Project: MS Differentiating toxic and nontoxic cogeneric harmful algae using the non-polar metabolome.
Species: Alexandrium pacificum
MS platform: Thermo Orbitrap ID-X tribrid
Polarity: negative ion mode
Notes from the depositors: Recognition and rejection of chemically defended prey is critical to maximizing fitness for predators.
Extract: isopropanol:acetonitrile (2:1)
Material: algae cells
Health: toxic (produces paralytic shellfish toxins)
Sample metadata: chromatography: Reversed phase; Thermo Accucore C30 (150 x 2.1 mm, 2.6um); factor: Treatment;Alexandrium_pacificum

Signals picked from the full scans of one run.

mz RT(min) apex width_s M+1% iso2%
1139.621 3.75 1.7e5 3 - -
749.630 3.75 1.5e5 10 - -
688.516 3.76 5.7e5 4 43 -
635.453 3.76 5.6e5 4 47 -
649.577 3.76 3.4e5 9 48 -
794.488 3.76 2.9e5 3 - -
670.482 3.76 2.5e5 3 32 -
906.632 3.76 1.7e5 3 63 -
419.032 3.76 1.3e5 11 - -
748.498 3.77 4.6e5 3 44 -
698.469 3.77 4.2e5 3 - -
709.526 3.77 3.2e5 6 - -
779.499 3.77 3.2e5 4 38 38
453.432 3.77 2.8e5 3 - -
765.516 3.77 2.4e5 6 58 -
767.452 3.77 2.1e5 2 - -
776.545 3.77 2.1e5 4 50 -
649.516 3.77 1.8e5 3 - -
1027.583 3.77 1.8e5 3 - -
634.505 3.77 1.8e5 3 52 -
967.508 3.77 1.8e5 4 87 -
707.510 3.77 1.7e5 3 - -
707.487 3.77 1.6e5 13 - -
859.667 3.77 1.4e5 7 66 -
903.640 3.77 1.3e5 9 - -
633.546 3.77 1.2e5 12 - -
1165.637 3.77 1.2e5 2 - -
769.435 3.77 1.1e5 2 - -
607.567 3.78 4.2e5 3 49 -
655.458 3.78 3.7e5 2 43 -
905.544 3.78 3.6e5 4 79 19
649.468 3.78 1.6e5 4 - -
875.562 3.78 1.5e5 4 - -
647.433 3.78 1.3e5 2 - -
708.514 3.78 1.3e5 2 - -
857.652 3.78 1.3e5 4 - -
913.586 3.80 5.2e5 9 - -
1455.055 3.80 2.6e5 3 64 33
1897.246 3.80 1.8e5 3 72 -
1679.194 3.80 1.2e5 4 84 -
